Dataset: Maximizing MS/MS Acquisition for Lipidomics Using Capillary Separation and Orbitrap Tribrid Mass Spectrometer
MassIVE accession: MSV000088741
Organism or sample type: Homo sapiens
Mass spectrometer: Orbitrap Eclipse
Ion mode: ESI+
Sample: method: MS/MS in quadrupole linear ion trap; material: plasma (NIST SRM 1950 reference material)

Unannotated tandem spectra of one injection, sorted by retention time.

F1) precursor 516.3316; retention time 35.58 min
85.0120[0.085]; 88.0700[0.090]; 102.0451[1.000]; 119.0651[0.380]; 135.0130[0.108]; 213.9750[0.052]; 327.2980[0.193]; 355.1080[0.088]; 355.4401[0.298]; 387.9210[0.043]; 412.8500[0.045]; 415.0401[0.058]; 498.0081[0.053]; 498.8820[0.053]

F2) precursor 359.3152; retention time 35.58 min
54.9491[0.080]; 57.0051[0.142]; 70.9730[0.079]; 81.0800[0.070]; 82.9680[0.055]; 95.0631[0.061]; 97.0171[0.054]; 99.0451[1.000]; 100.0200[0.433]; 109.0790[0.038]; 123.0440[0.044]; 226.1820[0.049]; 270.1230[0.130]; 341.2930[0.144]

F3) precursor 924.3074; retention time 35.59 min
149.0000[0.446]; 166.9740[0.522]; 221.0891[0.834]; 222.0530[0.492]; 224.9750[0.943]; 226.0101[0.501]; 227.0190[0.850]; 239.0721[1.000]; 240.0970[0.609]; 241.0160[0.479]; 297.1160[0.353]; 298.8560[0.409]; 300.0700[0.372]; 300.9990[0.608]

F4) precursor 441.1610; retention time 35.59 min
56.9560[0.075]; 95.0570[0.094]; 99.0310[1.000]; 123.0781[0.076]; 135.0810[0.089]; 159.0280[0.145]; 181.1131[0.104]; 203.2160[0.067]; 351.9660[0.261]; 352.3140[0.172]; 356.8440[0.301]; 370.8620[0.093]; 381.2110[0.262]; 385.2290[0.130]

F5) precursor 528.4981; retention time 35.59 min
73.9821[0.121]; 82.9680[0.144]; 85.1140[0.992]; 184.0451[1.000]; 203.1161[0.117]; 269.1490[0.122]; 358.8520[0.132]; 398.7650[0.190]; 403.2281[0.103]; 454.0880[0.130]; 457.3900[0.105]; 457.7100[0.108]; 468.4600[0.125]; 510.3710[0.227]

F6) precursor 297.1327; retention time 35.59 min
56.9281[0.161]; 69.0670[0.186]; 71.0421[0.125]; 72.9751[0.148]; 81.0420[0.131]; 83.0920[0.131]; 91.0551[0.301]; 93.0220[0.127]; 97.0130[0.149]; 225.0790[0.409]; 226.0671[0.135]; 226.9400[1.000]; 228.9651[0.152]; 283.0160[0.287]

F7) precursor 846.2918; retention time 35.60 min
148.9641[0.303]; 184.0661[1.000]; 221.1131[0.357]; 223.1450[0.182]; 225.1700[0.394]; 225.9550[0.277]; 226.9940[0.137]; 239.1300[0.764]; 295.1710[0.374]; 296.0951[0.130]; 298.9450[0.289]; 313.1140[0.140]; 665.5381[0.134]; 789.3171[0.210]

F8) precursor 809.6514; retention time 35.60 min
86.0770[0.082]; 146.9901[0.078]; 184.0820[1.000]; 184.9931[0.151]; 604.5450[0.044]; 626.5941[0.245]; 750.6160[0.140]

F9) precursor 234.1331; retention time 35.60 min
56.9680[1.000]; 95.0180[0.058]; 101.0571[0.046]; 107.0750[0.034]; 109.0830[0.060]; 119.1180[0.034]; 121.0860[0.053]; 123.0740[0.094]; 151.0760[0.031]; 159.0710[0.031]; 175.0600[0.036]; 179.0260[0.951]; 193.0180[0.033]; 217.2330[0.080]

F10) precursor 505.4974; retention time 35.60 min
56.9090[0.304]; 69.0520[0.420]; 83.0610[0.424]; 97.0560[0.516]; 108.9731[0.238]; 111.1250[0.297]; 121.1230[0.241]; 125.0360[0.326]; 135.1491[0.355]; 149.1271[0.260]; 191.2030[1.000]; 209.2620[0.892]; 219.1270[0.229]; 237.2721[0.260]

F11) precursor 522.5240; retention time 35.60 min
71.0520[0.116]; 83.0630[0.126]; 86.0481[0.084]; 95.0880[0.071]; 104.1001[0.758]; 111.0790[0.093]; 121.1341[0.064]; 123.1231[0.064]; 125.1290[0.060]; 184.0101[1.000]; 191.2180[0.204]; 209.1390[0.199]; 227.0890[0.056]; 504.4211[0.185]

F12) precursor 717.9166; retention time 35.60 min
184.0590[1.000]; 386.2430[0.169]; 386.7080[0.392]; 401.9521[0.292]; 428.8740[0.183]; 443.7640[0.315]; 470.8741[0.429]; 485.9420[0.307]; 512.8071[0.397]; 516.7001[0.283]; 544.8331[0.300]; 580.8940[0.304]; 593.9891[0.215]; 607.9501[0.400]

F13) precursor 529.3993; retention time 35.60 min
86.0450[0.070]; 102.0331[0.130]; 104.0410[0.669]; 125.0770[0.023]; 183.9870[1.000]; 346.3050[0.043]; 511.4540[0.184]

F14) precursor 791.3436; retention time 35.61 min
86.0280[0.047]; 125.0210[0.046]; 184.1100[1.000]; 184.9550[0.037]; 264.2841[0.030]; 314.2210[0.163]; 315.2720[0.380]; 609.5820[0.030]; 651.5640[0.046]; 733.5460[0.048]; 775.3000[0.133]

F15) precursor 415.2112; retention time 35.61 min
71.0600[0.060]; 72.9771[0.030]; 73.9530[0.050]; 85.1080[0.060]; 91.0130[0.055]; 111.0590[0.054]; 119.0340[1.000]; 120.0100[0.583]; 128.9721[0.071]; 202.0800[0.040]; 255.1811[0.042]; 344.9050[0.055]; 345.9231[0.089]; 398.3470[0.038]

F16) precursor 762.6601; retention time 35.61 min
86.1151[0.047]; 184.0201[1.000]; 185.0511[0.257]; 186.0950[0.111]; 465.3080[0.028]; 489.4040[0.035]; 762.6691[0.097]

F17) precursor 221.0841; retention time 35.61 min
56.9040[0.052]; 73.0021[0.141]; 74.9980[0.062]; 81.0650[0.030]; 91.0500[0.130]; 93.0360[0.084]; 94.9441[0.036]; 109.1050[0.052]; 121.0051[0.043]; 135.0840[0.029]; 149.0320[1.000]; 167.0030[0.034]; 176.9561[0.045]; 181.0531[0.044]

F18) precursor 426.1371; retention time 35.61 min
56.9010[0.054]; 70.9420[0.065]; 85.0030[0.072]; 101.0600[0.111]; 111.1440[0.055]; 228.9220[0.131]; 270.9360[0.102]; 349.0780[0.049]; 354.3061[0.056]; 354.8321[0.058]; 355.7740[1.000]; 356.3640[0.045]; 383.7320[0.324]; 409.0660[0.047]

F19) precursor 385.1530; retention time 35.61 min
90.9921[0.254]; 149.0080[0.295]; 166.9600[0.208]; 221.0670[0.321]; 223.0610[0.425]; 224.9771[0.633]; 225.9760[0.273]; 227.0410[1.000]; 229.1450[0.197]; 240.9211[0.575]; 297.1270[0.179]; 298.1150[0.190]; 301.0410[0.260]; 358.7020[0.631]

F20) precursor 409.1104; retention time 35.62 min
56.9430[0.578]; 69.1010[0.684]; 71.0620[0.722]; 95.0360[0.425]; 96.9890[0.390]; 111.1350[0.505]; 123.0571[0.564]; 135.0221[0.559]; 175.2041[0.457]; 191.1031[0.389]; 228.8820[1.000]; 270.9401[0.750]; 271.2771[0.513]; 352.9201[0.511]

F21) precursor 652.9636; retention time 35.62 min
387.3980[0.232]; 387.7750[0.317]; 402.4850[0.230]; 423.6701[0.187]; 429.7400[0.196]; 471.8820[0.612]; 486.1761[0.186]; 504.8560[0.295]; 513.8411[0.773]; 528.7310[0.365]; 529.2530[0.180]; 531.8840[0.356]; 556.0240[1.000]; 587.9211[0.287]

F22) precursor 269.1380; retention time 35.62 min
54.8941[0.355]; 57.0030[1.000]; 70.9970[0.401]; 81.0251[0.145]; 85.0600[0.198]; 95.1190[0.146]; 99.0600[0.836]; 100.0450[0.418]; 110.0291[0.123]; 154.1560[0.239]; 158.1640[0.546]; 168.1360[0.112]; 200.1650[0.239]; 228.1880[0.117]

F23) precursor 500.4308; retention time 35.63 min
55.9360[0.031]; 69.0080[0.025]; 74.0771[1.000]; 88.0690[0.025]; 116.9150[0.022]; 185.0140[0.021]; 203.0550[0.138]; 384.8091[0.025]; 388.1820[0.029]; 429.3560[0.036]; 444.2331[0.055]; 447.3411[0.041]

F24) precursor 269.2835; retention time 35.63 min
56.9781[0.111]; 69.0170[0.091]; 71.0220[0.045]; 81.0170[0.057]; 83.0440[0.066]; 85.0910[0.050]; 95.0320[0.039]; 97.0460[0.049]; 99.1031[1.000]; 109.0480[0.033]; 125.1250[0.031]; 185.1800[0.037]; 195.0650[0.068]; 209.0900[0.037]

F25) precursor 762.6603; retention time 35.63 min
86.0911[0.042]; 94.9530[0.034]; 184.0790[1.000]; 185.0660[0.346]; 186.0980[0.219]; 286.2740[0.047]; 465.3320[0.058]; 466.4380[0.049]; 468.3521[0.030]; 489.3541[0.044]; 490.4690[0.097]; 575.8260[0.043]; 576.3820[0.047]; 576.8230[0.047]

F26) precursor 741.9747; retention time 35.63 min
410.7600[0.302]; 411.1241[0.226]; 425.8830[0.153]; 452.8000[0.477]; 467.5560[0.188]; 467.9360[0.127]; 481.6660[0.144]; 494.6840[0.137]; 495.0331[0.258]; 509.7730[0.941]; 523.7681[0.210]; 536.9000[1.000]; 618.9160[0.855]; 699.9880[0.176]

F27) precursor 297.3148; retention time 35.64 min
54.9220[0.550]; 56.9351[0.316]; 69.0560[0.270]; 71.0491[0.200]; 72.9420[0.375]; 81.1060[0.237]; 83.0330[0.166]; 85.0230[0.186]; 91.0680[0.318]; 97.1031[0.259]; 225.0611[0.549]; 225.9960[0.221]; 226.9910[1.000]; 283.0230[0.305]

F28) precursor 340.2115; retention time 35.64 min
54.9760[0.263]; 56.9761[1.000]; 68.9960[0.411]; 83.1150[0.332]; 95.1320[0.251]; 97.0950[0.367]; 99.9910[0.343]; 165.0110[0.388]; 182.0570[0.265]; 193.1440[0.255]; 213.1610[0.300]; 227.1561[0.266]; 249.0930[0.568]; 267.2100[0.314]

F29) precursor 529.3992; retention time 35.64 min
56.9741[0.035]; 85.9940[0.040]; 102.0790[0.170]; 103.0951[0.090]; 104.1081[0.940]; 122.9460[0.036]; 177.2180[0.047]; 184.0800[1.000]; 185.0760[0.209]; 223.0061[0.040]; 285.2700[0.046]; 347.3930[0.036]; 369.4020[0.411]; 512.3910[0.176]

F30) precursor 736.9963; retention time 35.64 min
426.8611[0.547]; 439.3290[0.749]; 441.8150[0.450]; 467.8130[0.297]; 468.8430[0.373]; 483.9480[0.325]; 510.9480[0.479]; 514.8361[0.578]; 525.9440[0.788]; 594.9260[0.291]; 603.4620[0.424]; 619.9340[1.000]; 658.7440[0.497]; 659.1120[0.689]

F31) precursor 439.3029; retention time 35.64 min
56.9520[0.138]; 71.0420[0.034]; 81.0280[0.033]; 83.0231[0.021]; 84.9821[0.032]; 95.0231[0.029]; 123.0350[0.033]; 142.9501[0.021]; 151.0470[0.020]; 327.1130[0.917]; 344.9171[0.034]; 379.3121[0.129]; 383.1750[1.000]; 421.0941[0.031]

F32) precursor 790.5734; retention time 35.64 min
86.0330[0.061]; 184.1201[1.000]; 185.0540[0.256]; 185.9971[0.072]; 607.4350[0.025]; 649.6140[0.022]; 731.5051[0.064]

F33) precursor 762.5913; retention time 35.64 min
86.0731[0.033]; 184.0361[1.000]; 185.0650[0.258]; 186.0341[0.116]; 465.3540[0.033]; 467.4330[0.024]; 489.4060[0.040]; 575.5660[0.037]

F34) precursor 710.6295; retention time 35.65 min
95.0610[0.116]; 97.0700[0.091]; 359.6550[0.086]; 409.2970[0.479]; 411.4601[1.000]; 437.2910[0.322]; 460.3520[0.068]; 465.3281[0.091]; 505.9420[0.089]; 545.9510[0.083]; 569.5010[0.085]; 577.6451[0.176]; 605.5301[0.555]; 657.5081[0.081]

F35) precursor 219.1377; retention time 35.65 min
44.9170[0.077]; 54.9410[0.078]; 56.0171[0.056]; 82.9660[0.066]; 84.0210[0.066]; 100.0780[1.000]; 100.9830[0.069]; 102.0140[0.042]; 111.0190[0.149]; 111.9730[0.182]; 154.9590[0.047]; 156.1060[0.245]; 173.0400[0.041]; 174.0630[0.119]

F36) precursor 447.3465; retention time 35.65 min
56.9900[0.481]; 71.0061[0.629]; 72.9780[0.310]; 85.0490[0.757]; 86.0961[0.260]; 99.1070[0.367]; 142.0921[0.230]; 149.0081[1.000]; 150.0120[0.670]; 167.0250[0.338]; 171.1540[0.157]; 360.1010[0.324]; 360.8950[0.192]; 361.9720[0.887]

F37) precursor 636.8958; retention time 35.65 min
264.3120[1.000]; 265.2440[0.311]; 357.7190[0.582]; 385.7581[0.521]; 401.2310[0.362]; 401.7650[0.339]; 429.7890[0.678]; 471.8670[0.418]; 486.0310[0.386]; 486.7690[0.351]; 513.8051[0.547]; 539.8360[0.298]; 556.0230[0.481]; 582.2590[0.311]

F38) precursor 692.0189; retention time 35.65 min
381.8291[0.272]; 397.9341[0.306]; 423.8350[0.267]; 424.8010[0.241]; 425.2500[0.216]; 465.9330[0.494]; 481.8080[0.238]; 507.9500[0.519]; 508.9270[0.247]; 523.0180[0.631]; 550.0920[1.000]; 582.0161[0.363]; 631.8181[0.285]; 632.1780[0.231]

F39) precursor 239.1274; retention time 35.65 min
44.9680[0.355]; 57.0171[0.579]; 58.9981[0.145]; 68.9910[0.164]; 72.9311[0.269]; 81.0790[0.140]; 89.0210[0.309]; 90.9621[0.612]; 95.0380[0.236]; 105.0250[0.373]; 123.0820[0.276]; 133.0461[0.177]; 137.0600[0.148]; 221.0181[1.000]

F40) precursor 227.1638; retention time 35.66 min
54.9431[1.000]; 56.9411[0.027]; 69.0720[0.034]; 72.9790[0.208]; 81.0571[0.028]; 83.0530[0.449]; 95.1000[0.030]; 97.0660[0.023]; 100.0950[0.053]; 109.0520[0.023]; 120.0701[0.027]; 121.0900[0.033]; 123.1340[0.023]; 209.1250[0.056]

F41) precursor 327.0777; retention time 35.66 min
56.9810[0.150]; 73.0220[0.082]; 99.0411[0.181]; 110.9801[0.072]; 154.0230[0.053]; 220.8370[0.065]; 221.1690[0.740]; 224.9960[0.408]; 226.9620[0.065]; 233.9241[0.054]; 238.0061[0.075]; 239.0060[1.000]; 275.1861[0.061]; 310.1561[0.049]

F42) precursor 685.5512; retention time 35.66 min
135.0471[0.043]; 154.9821[0.056]; 184.1360[0.052]; 239.0601[0.083]; 355.0010[0.071]; 359.0081[0.122]; 360.1210[0.043]; 411.4191[0.068]; 412.4800[0.062]; 429.9320[0.069]; 468.4980[0.050]; 570.6810[1.000]; 580.6880[0.055]; 595.2900[0.052]

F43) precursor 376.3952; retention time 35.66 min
81.0100[0.388]; 94.9981[0.814]; 108.0841[0.270]; 109.1090[0.571]; 135.0400[0.795]; 147.0920[0.845]; 161.1560[1.000]; 164.1831[0.257]; 189.1441[0.325]; 200.1201[0.330]; 266.2831[0.372]; 267.2330[0.357]; 341.2230[0.938]; 341.6831[0.393]

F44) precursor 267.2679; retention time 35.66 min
56.9881[1.000]; 69.0341[0.279]; 81.1131[0.179]; 83.0320[0.167]; 95.0210[0.265]; 96.8921[0.148]; 99.0061[0.214]; 109.0410[0.264]; 121.1080[0.150]; 123.0781[0.224]; 149.0640[0.189]; 151.1130[0.138]; 165.0660[0.146]; 179.0630[0.146]

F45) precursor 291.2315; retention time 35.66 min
56.9170[0.471]; 84.9711[0.121]; 95.0680[0.252]; 105.0190[0.199]; 108.9621[0.110]; 121.0881[1.000]; 123.0051[0.189]; 173.0500[0.106]; 178.8730[0.125]; 197.0051[0.263]; 213.1890[0.164]; 231.1470[0.107]; 249.1601[0.114]; 273.2660[0.172]

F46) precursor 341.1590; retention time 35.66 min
54.9761[0.120]; 57.0090[0.136]; 68.9640[0.039]; 71.0050[0.109]; 72.9880[0.712]; 81.1161[0.063]; 83.0500[0.032]; 85.0660[0.049]; 91.0421[0.643]; 95.0150[0.051]; 99.0181[1.000]; 109.0960[0.049]; 123.1410[0.031]; 325.0000[0.241]

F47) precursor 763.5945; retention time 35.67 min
85.9961[0.039]; 95.0661[0.032]; 184.0240[1.000]; 185.0361[0.298]; 186.0961[0.206]; 186.9800[0.050]; 286.2111[0.159]; 466.3520[0.074]; 489.3960[0.032]; 490.2770[0.034]; 518.5051[0.023]; 576.5820[0.071]; 639.5710[0.050]; 745.4540[0.026]

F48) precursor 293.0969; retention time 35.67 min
57.0860[0.068]; 58.9850[0.079]; 70.9790[0.044]; 81.0460[0.043]; 101.0690[0.569]; 109.0870[0.069]; 123.0301[1.000]; 135.1310[0.058]; 148.9400[0.236]; 177.1460[0.046]; 197.0540[0.132]; 205.2101[0.049]; 237.2741[0.042]; 275.2630[0.042]

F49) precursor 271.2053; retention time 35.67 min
57.0191[0.832]; 68.9750[0.739]; 70.9771[0.445]; 80.9700[0.438]; 83.0170[0.431]; 85.0790[0.434]; 109.0681[0.571]; 123.0990[0.502]; 147.0531[1.000]; 155.0590[0.595]; 159.0280[0.461]; 169.0380[0.428]; 211.1861[0.479]; 229.1311[0.443]

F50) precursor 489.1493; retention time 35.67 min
73.0500[0.133]; 74.0810[0.179]; 105.0120[1.000]; 119.0181[0.175]; 123.0071[0.981]; 134.9821[0.110]; 149.1141[0.131]; 328.1611[0.134]; 377.0360[0.166]; 401.0590[0.195]; 402.8430[0.126]; 411.0941[0.685]; 419.0310[0.453]; 471.2601[0.221]

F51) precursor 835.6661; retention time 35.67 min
86.0861[0.091]; 146.9600[0.064]; 184.0851[1.000]; 185.0621[0.142]; 652.6331[0.451]; 776.6320[0.306]

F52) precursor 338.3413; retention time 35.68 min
56.9580[1.000]; 68.9650[0.351]; 70.9650[0.559]; 83.1071[0.423]; 97.0300[0.375]; 137.0420[0.310]; 182.0510[0.342]; 209.1000[0.338]; 210.1270[0.538]; 213.1070[0.787]; 227.1431[0.367]; 249.1170[0.832]; 267.2720[0.385]; 276.8570[0.336]

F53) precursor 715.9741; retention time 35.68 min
385.7550[0.710]; 426.9250[0.338]; 427.8220[1.000]; 441.7790[0.304]; 443.0370[0.314]; 469.8090[0.427]; 470.1130[0.366]; 484.8840[0.384]; 511.9141[0.902]; 515.9531[0.344]; 543.9310[0.479]; 580.0870[0.805]; 593.0590[0.303]; 606.7961[0.329]

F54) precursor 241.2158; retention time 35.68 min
55.0061[0.797]; 56.9161[1.000]; 69.0400[0.852]; 81.0831[0.305]; 83.1050[0.924]; 85.0740[0.424]; 95.0460[0.666]; 97.0711[0.844]; 105.0580[0.528]; 121.0820[0.362]; 135.1310[0.403]; 185.1570[0.831]; 213.0691[0.360]; 222.9910[0.796]

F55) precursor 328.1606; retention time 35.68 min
56.9640[0.112]; 71.0600[0.053]; 73.0940[0.062]; 90.9950[0.080]; 98.9310[0.145]; 111.0681[0.036]; 153.0230[0.054]; 221.1040[0.708]; 225.0430[0.381]; 233.0161[0.058]; 233.9700[0.065]; 238.9821[1.000]; 251.0350[0.044]; 310.2400[0.057]

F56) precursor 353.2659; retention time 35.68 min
56.9530[1.000]; 68.9790[0.410]; 71.0411[0.546]; 83.0770[0.763]; 85.0410[0.435]; 95.0211[0.597]; 99.0840[0.751]; 100.0430[0.564]; 109.0510[0.330]; 111.0220[0.324]; 123.1270[0.374]; 176.9100[0.321]; 233.1021[0.546]; 335.3290[0.419]

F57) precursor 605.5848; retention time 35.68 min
69.0260[0.067]; 71.0510[0.079]; 81.0250[0.072]; 85.0260[0.057]; 95.0060[0.083]; 111.0040[0.071]; 123.0930[0.058]; 264.2770[0.097]; 265.2990[0.117]; 272.2790[0.052]; 299.2191[0.958]; 346.3360[1.000]; 346.9601[0.060]; 570.5731[0.827]

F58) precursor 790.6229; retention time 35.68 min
86.0530[0.051]; 184.0280[1.000]; 185.0251[0.245]; 186.0410[0.143]; 607.5740[0.025]; 731.4260[0.065]

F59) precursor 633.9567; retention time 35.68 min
252.2950[0.072]; 264.3130[1.000]; 265.2411[0.635]; 283.2600[0.091]; 384.0940[0.071]; 425.9940[0.147]; 440.8160[0.108]; 467.8530[0.326]; 482.8920[0.145]; 509.6641[0.091]; 510.0850[0.085]; 524.7000[0.084]; 525.0860[0.099]; 551.9800[0.256]

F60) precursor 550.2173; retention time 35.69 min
221.1430[0.084]; 222.1250[0.104]; 223.0580[0.120]; 225.0300[0.081]; 238.9671[0.208]; 240.0650[0.206]; 241.1171[0.136]; 356.9351[0.324]; 372.1281[0.078]; 385.0031[0.584]; 426.7961[1.000]; 468.9240[0.496]; 497.3231[0.111]; 511.0280[0.176]
